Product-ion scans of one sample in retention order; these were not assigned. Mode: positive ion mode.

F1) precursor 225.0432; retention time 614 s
strong (>30%): 104.9644 207.1704 209.0816
medium (5-30%): 81.0363 96.9746 123.1155 151.0996 165.1184 193.2167 211.1569
weak (<5%): 95.1324 137.1363 164.1771 195.7949 208.1009

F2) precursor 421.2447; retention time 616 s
strong (>30%): 319.1588 376.2679
medium (5-30%): 337.1650 375.2912

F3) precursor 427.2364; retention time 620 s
strong (>30%): 269.2838 409.3731
medium (5-30%): 129.0247 185.0712 253.2947 255.2348 287.2655 295.2480 297.0779 311.1264 315.2051 325.3178 343.3071 353.3002 367.1276 369.3564 371.3549 382.3936 395.1546 410.2935 418.4752
weak (<5%): 181.1428 193.0497 195.1253 203.0785 399.3359

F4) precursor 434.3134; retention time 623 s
strong (>30%): 350.3390 425.4075
medium (5-30%): 169.1539 313.2153 323.0587 325.0849 349.2846 353.2527 373.2213 374.1981 376.2920 377.3063 390.3995 392.3446 402.4003 416.1220 417.2165
weak (<5%): 267.1876 306.1994 311.9973 371.1450 399.4237

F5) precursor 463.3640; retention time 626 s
strong (>30%): 376.3365 445.2771 446.2697 455.0250
medium (5-30%): 102.1413 193.1265 223.1139 305.2676 335.1955 371.3401 375.2267 379.1967 386.3201 391.0945 403.2353 404.2188 405.3334 417.2990 418.2679 419.8711 421.1340 427.3358 431.3354 452.1822
weak (<5%): 279.8466 377.3514 407.3080 454.1165

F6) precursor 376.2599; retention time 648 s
strong (>30%): 292.1686 293.2368 302.2246 318.2956 358.2552
medium (5-30%): 209.1777 221.2049 259.2488 260.1450 271.3344 274.1678 275.1106 291.2609 294.2419 306.2467 316.2881 317.2630 331.2072 341.2822 356.8882 359.3245
weak (<5%): 99.1289 191.0837 208.2056 219.1418

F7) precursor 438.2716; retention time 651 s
strong (>30%): 422.2824
medium (5-30%): 394.2528 421.3789
weak (<5%): 393.3276

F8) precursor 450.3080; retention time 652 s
strong (>30%): 392.3083 432.2692
medium (5-30%): 365.3145 391.1789 405.4379 418.3992 433.2346 442.3537
weak (<5%): 338.3542

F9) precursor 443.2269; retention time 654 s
strong (>30%): 358.2843 383.1838 425.1454 426.3598
medium (5-30%): 181.1904 195.0875 239.1831 260.9005 264.1851 273.1134 284.9491 319.2794 327.2537 329.1297 330.2814 340.3339 349.2688 359.1033 361.3619 369.3617 384.4584 385.3778 396.2835 398.4468 407.3002 416.2280 418.0354 434.9386

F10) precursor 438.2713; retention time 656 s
strong (>30%): 308.1968 309.2004 375.2474 393.2578
medium (5-30%): 128.9540 149.0598 374.2457 392.2544

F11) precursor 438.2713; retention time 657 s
strong (>30%): 393.3238 421.3206
medium (5-30%): 392.2618
weak (<5%): 420.1032

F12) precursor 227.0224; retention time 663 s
strong (>30%): 209.1431
medium (5-30%): 111.1004 125.0371 165.1293 167.0572 169.0795 181.2146 191.2291
weak (<5%): 97.1283 163.2059

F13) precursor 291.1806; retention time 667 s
strong (>30%): 235.1229
medium (5-30%): 149.0817 151.0999 179.0046 231.2508 235.9834 268.8025 273.2725
weak (<5%): 169.1693 234.0470

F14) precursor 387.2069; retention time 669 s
strong (>30%): 331.1901 369.3372
medium (5-30%): 105.0319 122.9515 135.0870 139.1206 145.1761 147.0967 149.0596 215.0962 223.1703 229.2429 274.2420 284.2930 285.2639 287.0872 301.2663 303.2893 325.3500 327.1546 327.9966 330.2938 332.1483 343.3228 351.1374 355.3799 370.3302 379.0793

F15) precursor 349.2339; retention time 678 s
strong (>30%): 331.3123
medium (5-30%): 149.0501 181.1678 195.1836 199.1792 265.0736 291.2624 293.2074 332.2776
weak (<5%): 151.0382 313.3880

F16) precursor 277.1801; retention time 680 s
strong (>30%): 149.0598 155.1067 221.1174 259.1694 277.1777
medium (5-30%): 95.0851 99.0443 109.1009 113.0606 123.1171 125.1557 133.1009 135.1175 137.0961 146.1541 153.9976 161.0965 165.0543 187.0080 189.0913 209.8969 211.1598 211.9492 259.2086
weak (<5%): 108.8956 134.8873 162.8962 173.8669

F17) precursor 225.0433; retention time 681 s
strong (>30%): 105.0334 166.9574
medium (5-30%): 105.0696 179.1792 184.9683 197.0955 207.1744 209.0283
weak (<5%): 108.9041 109.1011

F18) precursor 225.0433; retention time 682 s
strong (>30%): 105.0808 179.0771 207.1637
medium (5-30%): 111.1251 121.0788 136.9991 165.1452 171.0811 197.1774 209.1034
weak (<5%): 141.0879

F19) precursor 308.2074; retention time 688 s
strong (>30%): 207.1130 224.1398
medium (5-30%): 102.0920 128.9536 166.0546 262.8830 268.8912 281.1724 287.3018 290.8209
weak (<5%): 153.8727 165.9645

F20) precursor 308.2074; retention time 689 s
strong (>30%): 290.2822 291.1520
medium (5-30%): 116.0871 133.0738 149.1435 153.0047 168.0767 205.2473 206.1492 207.1704 224.1153 225.1257 231.2157 236.0107 250.2326 251.1262 252.1609 253.2590 272.1949 276.0150
weak (<5%): 126.9980 145.1171 190.1624 198.2417 208.2572 248.1877

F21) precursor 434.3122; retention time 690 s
strong (>30%): 321.2431 376.3663 378.2414 389.2434 416.4562 417.3979
medium (5-30%): 113.1060 127.1070 165.0154 167.0962 304.3123 314.2059 315.2129 322.3314 323.1270 332.3733 337.3531 349.0441 350.3032 351.2965 352.3451 362.4389 374.1978 393.1978 399.4811 403.3514 425.4018 426.0271

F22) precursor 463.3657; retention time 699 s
strong (>30%): 376.3221 418.4194 445.3829 446.2214 455.1173
medium (5-30%): 123.1127 128.8595 163.1885 236.0114 285.1411 297.2406 305.1310 316.0647 323.2356 333.1491 334.3550 340.3627 375.2942 378.2382 382.3090 390.1859 400.2973 402.9981 405.3746 417.3770 427.3650 431.3462 448.7611

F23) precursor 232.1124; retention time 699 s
strong (>30%): 232.1121
medium (5-30%): 174.1282
weak (<5%): 176.1143 199.1440 203.1011

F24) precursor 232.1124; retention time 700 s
strong (>30%): 190.1452 215.1462
medium (5-30%): 113.1443 132.9710 136.1360 163.0388 174.1502 216.9962

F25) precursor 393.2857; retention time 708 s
strong (>30%): 375.3417 376.3019
medium (5-30%): 309.2510

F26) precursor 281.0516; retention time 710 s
strong (>30%): 245.2539 263.2139
medium (5-30%): 123.0940 125.1045 145.1445 169.0460 207.1762 219.0586 221.2179 223.2445 225.2352 235.2910 253.2630
weak (<5%): 109.0367 150.0889 165.0672 179.0705 224.0850

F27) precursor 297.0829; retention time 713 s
strong (>30%): 279.2285 281.0431
medium (5-30%): 113.0219 127.0055 193.2253 233.1505 239.2392 251.1966 261.2729
weak (<5%): 205.1450 219.1403 237.1258

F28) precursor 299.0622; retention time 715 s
strong (>30%): 155.0383 177.1782 197.1598 199.1155 225.1639 239.1014 281.2045 283.1291
medium (5-30%): 81.0200 107.0315 140.1021 149.0064 153.1730 169.1320 211.0345 213.1658 221.1567 240.2281 241.2558 251.2875 253.2738 255.2302 263.2770 282.1937
weak (<5%): 145.0312 158.9863 257.2722

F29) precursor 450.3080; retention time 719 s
strong (>30%): 392.2626
medium (5-30%): 218.1691 275.1124 342.7697 376.3496 377.4319 378.2306 387.9818 390.1945 390.9262 405.4280 432.1654 433.1608 435.9246 440.8361 441.6605
weak (<5%): 194.9254 219.0489 223.1412 250.1920 347.1882 406.2711 415.3559

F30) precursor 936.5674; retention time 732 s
strong (>30%): 919.6321
medium (5-30%): 357.3365 373.1916 397.3634 815.5028 918.8821
weak (<5%): 313.2545 875.4282

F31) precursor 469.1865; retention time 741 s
strong (>30%): 383.1551 451.3513 452.3836
medium (5-30%): 148.9153 217.0728 235.1364 401.2273 409.3289 411.3792 441.1969 460.4282
weak (<5%): 303.2386

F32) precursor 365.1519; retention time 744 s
strong (>30%): 365.1507
medium (5-30%): 109.1010 123.1164 137.0973 140.1440 149.0601 185.0416 203.0524 284.8712 307.2576 318.0464 323.2961 347.2582 357.7955
weak (<5%): 97.0440 157.0154 165.0858 173.0137 203.1080

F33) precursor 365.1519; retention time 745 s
strong (>30%): 347.2941
medium (5-30%): 122.9924 201.0420 237.1807 243.2215 269.0992 292.3473 305.2634 307.3301 319.2792 320.1770 348.3363
weak (<5%): 120.0155 137.1209 239.1660 309.2702 324.9724

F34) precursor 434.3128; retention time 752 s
strong (>30%): 376.4251 389.4792 417.3358
medium (5-30%): 127.0234 148.8476 210.0686 255.1632 260.2842 279.2418 293.2241 296.1798 322.2150 323.0564 334.7853 339.2806 346.3774 349.7869 350.4109 359.3232 373.7050 374.3243 390.1817 391.0844 395.1532 397.4234 414.3329 416.3561 426.0146

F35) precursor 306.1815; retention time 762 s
strong (>30%): 222.2534 223.1856 288.2415 289.2169 291.1715
medium (5-30%): 81.0881 125.0873 137.1498 150.0472 151.0875 155.1958 164.1536 168.1426 173.0878 176.1147 178.1100 181.1327 182.0850 200.1968 224.2157 229.0907 236.2852 241.1861 247.0724 247.8605 270.2688 274.2938 279.8216

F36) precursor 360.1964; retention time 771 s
strong (>30%): 148.9381 205.1126 297.2424 301.1843 325.2639 328.1477 342.3253 343.2885
medium (5-30%): 111.1070 123.0218 150.0758 156.0847 157.0136 193.2438 194.0925 220.1678 224.2431 227.2750 228.2622 234.0377 241.1646 275.0903 300.2413 302.3322 307.1424 316.7118 343.9902 345.2278

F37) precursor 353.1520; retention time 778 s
strong (>30%): 335.3757
medium (5-30%): 111.1389 171.0919 177.2252 209.2167 233.2747 271.2740 279.2657 293.3129 295.2921 297.2764 317.3316 318.3689
weak (<5%): 123.1530 231.1799 263.2733 287.3031

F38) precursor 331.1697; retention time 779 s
strong (>30%): 253.0390 271.2951 295.2212 313.1701
medium (5-30%): 130.1492 148.9877 181.2019 203.2371 207.0519 209.2148 211.1892 245.1375 254.2610 255.1181 270.3283 272.3273 273.3043 275.3224 285.2932 303.2412 313.9541
weak (<5%): 173.1939 205.2347 217.1480 257.2491

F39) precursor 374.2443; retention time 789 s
strong (>30%): 255.3061 290.3456 297.2189 314.2757 329.2719 356.2705 357.3537
medium (5-30%): 140.0197 180.0455 186.2018 225.2132 253.2145 268.1569 272.2151 289.3573 302.3625 315.3604 316.3701 317.2031 319.3663 332.3660 333.0974 339.2485 340.2823 342.3766 343.1515 358.2949 359.7596

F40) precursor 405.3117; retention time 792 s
strong (>30%): 169.1070 170.0632
medium (5-30%): 292.1644 387.2616
weak (<5%): 171.0438 388.3246

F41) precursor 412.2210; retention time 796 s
strong (>30%): 355.2442 356.2460
medium (5-30%): 313.3058 357.2525 366.4378 369.3343 394.4221 395.4073
weak (<5%): 404.0205

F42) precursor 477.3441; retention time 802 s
strong (>30%): 102.1275
medium (5-30%): 128.9531 230.9951 274.1557 307.8528 427.2131

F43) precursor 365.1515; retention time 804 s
strong (>30%): 365.1508
medium (5-30%): 109.1008 128.9531 149.0604
weak (<5%): 135.0798 141.8570 173.0947 198.9099 202.0170 203.0539 307.7282 344.7708 356.7889

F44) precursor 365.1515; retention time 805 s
strong (>30%): 305.3088 347.2902
medium (5-30%): 123.1435 149.0147 201.2098 249.1627 255.2139 262.3270 263.3114 307.3320 319.3596 321.3307 329.4034 333.4064
weak (<5%): 125.0850 141.0812 324.2849

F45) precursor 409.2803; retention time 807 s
strong (>30%): 391.3828 392.3876
medium (5-30%): 225.1234 324.0641 327.2919 349.3654 351.3716 353.3575 367.3833 373.4512
weak (<5%): 215.1351 237.1872 279.1968 287.2613 350.3987

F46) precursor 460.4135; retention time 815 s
strong (>30%): 460.4124
medium (5-30%): 140.1434 321.2760 347.2922 348.2867
weak (<5%): 223.7838 241.8181 256.0450 311.3807 349.9821 391.0021

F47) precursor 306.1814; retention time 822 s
strong (>30%): 184.0994 222.1218 223.1860
medium (5-30%): 131.1374 139.0946 151.0128 181.1578 183.1302 190.1844 243.1182 247.9239 260.2834 274.1519 278.7185 280.9641 289.2800
weak (<5%): 165.1029 166.0858 225.1410 250.1903 259.1363 294.1778

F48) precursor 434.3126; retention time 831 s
strong (>30%): 322.7615 347.2722 371.4360 374.3249 376.2509 377.3323 378.2623 399.3112 416.2873 417.4121 426.1505
medium (5-30%): 169.0584 186.1067 262.2306 275.9169 291.8278 294.1072 296.2397 306.8224 320.8803 324.0263 329.1447 330.2885 349.1095 367.2874 393.0725 402.3377 415.4084

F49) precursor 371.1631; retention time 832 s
strong (>30%): 259.2118 268.2652 353.2686 354.9990
medium (5-30%): 128.9721 147.0257 205.0498 233.1425 241.1997 248.2450 249.0921 255.2069 258.2209 287.1515 311.2343 315.2361 329.1673 339.3080 343.1982
weak (<5%): 199.0240 212.2003 250.0264 325.2471 362.3163

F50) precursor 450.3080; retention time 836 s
strong (>30%): 308.1970 374.2440 392.2531
medium (5-30%): 122.0674 155.1958 170.1423 262.1338 300.0053 370.8375 391.2180

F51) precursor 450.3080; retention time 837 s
strong (>30%): 392.2850
medium (5-30%): 414.9567 432.3509 433.3280

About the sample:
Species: Homo sapiens
Acquired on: LTQ Orbitrap Velos
Preparation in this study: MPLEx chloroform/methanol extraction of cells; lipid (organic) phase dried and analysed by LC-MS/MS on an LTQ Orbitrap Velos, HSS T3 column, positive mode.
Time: 24 h
Method: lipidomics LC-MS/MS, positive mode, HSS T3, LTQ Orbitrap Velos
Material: primary lung fibroblasts
Treatment: icMERS-CoV infection
Study: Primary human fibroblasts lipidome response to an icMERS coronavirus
